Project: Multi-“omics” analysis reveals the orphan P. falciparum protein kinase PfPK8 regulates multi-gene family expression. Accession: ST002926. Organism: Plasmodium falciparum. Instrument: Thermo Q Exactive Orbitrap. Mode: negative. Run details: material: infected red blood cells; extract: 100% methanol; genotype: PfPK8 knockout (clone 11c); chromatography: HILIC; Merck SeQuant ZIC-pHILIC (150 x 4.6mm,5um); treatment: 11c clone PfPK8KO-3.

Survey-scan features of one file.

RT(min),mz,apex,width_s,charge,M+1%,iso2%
9.15,613.389,1.8e6,13,1,39,12
9.17,89.024,1.2e7,20,1,4,1
9.17,220.101,7.4e6,13,1,9,5
9.17,458.200,1.2e6,12,1,20,-
9.30,237.100,1.2e6,9,-,-,-
9.42,237.111,1.2e6,4,-,-,-
9.53,237.059,1.2e6,15,-,-,-
9.55,237.071,1.5e6,15,-,-,-
9.60,237.066,2.3e6,7,-,-,-
9.60,237.124,1.8e6,7,-,-,-
9.63,109.004,1.0e6,171,-,-,-
9.66,237.111,1.9e6,6,-,-,-
9.66,237.136,4.9e5,8,-,-,-
9.71,237.117,2.6e6,10,1,9,-
9.72,237.071,1.9e6,11,-,-,-
9.72,237.131,5.5e5,18,-,-,-
9.79,155.010,9.6e5,21,1,10,-
9.79,123.902,4.9e5,61,-,-,-
9.80,111.020,5.1e5,37,-,-,-
9.85,237.066,2.0e6,13,-,-,-
9.91,237.117,2.3e6,10,-,-,-
9.97,247.093,5.0e5,24,-,-,-
9.99,485.192,5.8e5,25,1,20,6
10.01,128.035,5.9e6,29,1,6,-
10.04,415.183,2.7e6,22,1,21,3
10.04,237.111,1.6e6,5,-,-,-
10.05,653.282,1.4e6,22,1,33,12
10.13,135.031,4.0e6,11,1,6,-
10.13,689.428,2.0e6,127,-,-,-
10.16,373.130,5.5e5,11,1,17,-
10.22,164.072,2.9e6,16,1,10,-
10.33,237.071,2.1e6,11,-,-,-
10.39,237.111,2.7e6,7,-,-,-
10.41,146.046,1.3e6,26,-,-,-
10.41,690.431,8.8e5,126,-,-,-
10.42,237.051,1.1e6,9,-,-,-
10.42,237.137,7.3e5,8,-,-,-
10.46,951.388,8.3e5,78,-,-,-
10.47,237.091,2.8e8,21,1,9,4
10.47,475.190,2.4e7,23,1,20,10
10.47,299.092,5.5e6,21,1,11,4
10.47,713.289,1.4e6,39,1,29,20
10.49,1189.487,5.2e5,24,1,76,45
10.52,237.117,5.1e6,11,1,8,-
10.52,237.060,2.8e6,7,-,-,-
10.55,237.052,1.1e6,7,-,-,-
10.67,237.066,1.2e6,8,-,-,-
10.71,497.172,1.2e6,12,1,20,12
10.74,259.073,9.7e5,18,1,11,4
10.79,157.025,5.5e5,16,1,8,-
10.79,620.272,5.4e5,12,1,27,9
10.80,259.130,1.1e6,17,1,13,-
10.85,130.087,7.6e6,15,1,6,-
10.85,514.326,1.0e6,73,1,29,5
10.87,267.074,6.7e5,13,1,12,5
10.88,382.173,4.2e6,16,1,19,3
10.88,451.329,1.5e6,79,1,30,-
10.88,513.329,7.4e5,79,-,-,-
10.88,233.078,6.8e5,17,1,10,-
10.90,739.498,6.6e5,81,-,-,-
10.90,740.497,5.7e5,75,1,37,-
11.05,245.114,5.5e5,17,-,-,-
11.16,332.146,1.8e6,21,1,15,3
11.36,185.093,3.4e6,16,1,9,-
11.38,215.104,2.9e6,18,1,9,2
11.53,148.044,6.4e5,12,-,-,-
11.58,203.083,2.5e6,15,1,13,-
11.58,175.072,5.7e5,18,1,8,-
11.83,242.078,7.1e5,12,1,11,-
11.83,205.083,6.0e5,18,1,8,-
11.85,211.084,9.3e5,20,1,9,-
11.85,225.099,7.2e5,15,-,-,-
11.87,287.052,4.9e5,13,1,12,-
11.97,135.030,1.9e6,16,1,5,2
11.97,166.054,1.3e6,90,-,-,-
11.99,165.019,1.3e6,97,-,-,-
12.00,251.115,5.1e5,15,1,13,-
12.07,109.004,5.6e5,252,-,-,-
12.09,197.808,9.2e5,4,-,-,-
12.09,195.811,6.9e5,4,-,-,-
12.12,96.970,3.1e6,6,-,-,-
12.14,305.045,6.2e5,52,-,-,-
12.26,150.042,9.5e5,16,1,5,-
12.31,246.059,1.1e6,34,-,-,-
12.32,96.970,9.9e6,11,-,-,-
12.36,128.072,5.6e5,12,1,6,-
12.37,179.056,3.5e6,15,1,7,2
12.37,253.086,5.1e5,16,-,-,-
12.39,245.043,3.1e6,15,1,5,2
12.39,217.048,1.1e6,33,1,8,-
12.44,92.928,7.7e5,16,-,-,-
12.44,302.136,5.6e5,13,1,15,-
12.45,116.072,3.1e6,14,1,6,-
12.45,232.094,8.4e5,20,-,-,-
12.50,229.083,5.9e5,25,-,-,-
12.50,231.099,4.8e5,25,-,-,-
12.52,197.808,3.7e6,3,-,-,-
12.52,195.811,2.9e6,3,-,-,-
12.52,199.805,1.8e6,5,-,-,-
12.53,145.062,6.8e5,14,1,8,-
12.55,318.061,5.2e5,11,1,16,35
12.55,112.994,5.1e5,4,-,-,-
12.56,96.970,1.8e7,18,-,-,-
12.56,98.967,7.3e6,29,1,1,1
12.56,330.061,1.4e6,12,1,12,-
12.56,94.925,7.1e5,14,-,-,-
12.60,92.928,9.8e5,13,-,-,-
12.61,346.056,8.4e5,21,-,-,-
12.65,112.986,2.1e7,45,1,2,-
12.65,321.049,4.2e6,11,1,12,3
12.69,275.089,1.0e6,14,1,12,2
12.69,371.219,8.3e5,44,-,-,-
12.71,325.115,4.1e6,13,1,15,2
12.71,713.474,3.5e6,46,1,42,43
12.71,114.056,9.4e5,14,1,7,-
12.71,385.234,7.5e5,166,1,20,5
12.72,174.986,7.8e5,48,1,4,-
12.77,487.306,4.4e6,52,1,27,36
12.77,376.136,1.6e6,15,1,16,3
12.77,245.078,6.4e5,15,1,10,-
12.88,197.808,1.3e6,7,-,-,-
12.88,195.811,1.0e6,8,-,-,-
12.88,199.805,5.9e5,8,-,-,-
12.90,180.067,4.7e6,12,1,15,1
12.95,202.049,6.7e5,13,1,12,-
12.96,175.072,1.0e6,16,1,6,1
13.06,318.077,5.6e5,16,1,14,5
13.08,228.099,2.3e6,15,1,10,-
13.11,166.054,8.3e5,73,1,7,-
13.13,195.051,1.4e6,14,1,7,-
13.15,451.329,1.2e6,67,-,-,-
13.15,677.497,6.2e5,68,1,44,-
13.15,739.498,5.4e5,67,1,76,-
13.18,165.040,5.5e5,18,1,6,-
13.19,514.326,6.6e5,38,1,30,6
13.26,513.329,6.0e5,63,-,-,-
13.26,94.980,4.5e5,136,-,-,-
13.34,231.099,1.9e6,15,1,11,2
13.34,328.059,6.0e5,25,1,12,-
13.50,245.078,5.4e5,13,1,12,-
13.52,653.140,9.0e5,14,1,24,9
13.54,346.056,2.0e7,14,1,12,2
13.54,693.119,1.8e6,10,1,26,7
13.54,368.038,9.6e5,16,-,-,-
13.60,383.114,2.0e6,15,1,17,6
13.65,275.089,2.0e6,12,1,13,2
13.71,195.051,8.8e6,15,1,7,2
13.74,246.062,3.2e6,15,1,11,2
13.76,244.167,1.0e6,15,1,12,-
13.80,168.028,4.7e5,13,1,6,-
13.83,231.062,1.3e6,12,1,9,-
13.86,181.072,1.6e6,14,1,8,-
13.86,249.055,1.3e6,12,1,10,4
13.91,261.073,1.1e7,13,1,11,2
13.92,809.155,5.0e5,13,1,36,-
13.96,993.657,4.9e5,10,2,94,-
13.97,301.053,1.4e6,14,1,10,10
13.99,150.023,1.3e6,13,-,-,-
14.02,662.102,3.0e7,13,1,27,6
14.02,540.053,6.5e6,13,1,19,4
14.03,969.186,2.9e6,14,1,42,16
14.03,306.114,1.7e6,9,1,12,-
14.05,306.046,9.9e5,10,-,-,-
14.08,152.535,3.9e6,13,2,10,-
14.10,306.076,1.0e8,14,1,12,4
14.10,613.160,4.2e6,14,1,29,15
14.10,272.089,2.2e6,13,1,12,-
14.10,488.236,7.6e5,13,-,-,-
14.14,306.039,1.5e6,9,-,-,-
14.21,328.059,6.2e5,25,-,-,-
14.23,471.105,3.9e6,12,1,16,4
14.23,382.100,6.1e5,13,1,18,-
14.24,412.031,1.5e6,13,1,17,4
14.24,778.189,6.4e5,11,1,33,13
14.24,533.106,5.4e5,13,1,22,4
14.32,618.158,1.1e6,10,1,22,6
14.32,102.056,8.1e5,6,-,-,-
14.34,130.051,1.4e6,12,1,6,-
14.34,326.110,7.0e5,22,1,15,-
14.37,318.096,9.6e5,13,1,15,-
14.40,146.034,2.4e6,10,1,5,-
14.40,118.051,1.9e6,12,-,-,-
14.40,146.056,1.4e6,15,-,-,-
14.40,403.149,1.0e6,10,1,18,-
14.40,232.046,6.8e5,12,1,10,-
14.42,315.082,2.7e6,15,1,12,-
14.42,293.099,1.2e6,12,1,9,-
14.42,185.057,6.8e5,12,1,8,-
14.42,331.056,4.7e5,13,-,-,-
14.44,146.046,1.1e8,14,1,6,1
14.44,128.035,5.9e6,14,1,6,-
14.44,102.056,1.8e6,12,1,6,-
14.44,203.067,1.2e6,12,1,8,-
14.44,598.382,8.7e5,19,1,35,9
14.44,824.551,5.9e5,17,1,53,-
14.45,147.043,4.7e5,13,-,-,-
14.47,146.062,1.7e6,7,1,5,-
14.48,146.065,5.3e5,7,-,-,-
14.50,304.115,1.6e6,10,1,13,-
14.51,247.094,8.1e6,12,1,10,1
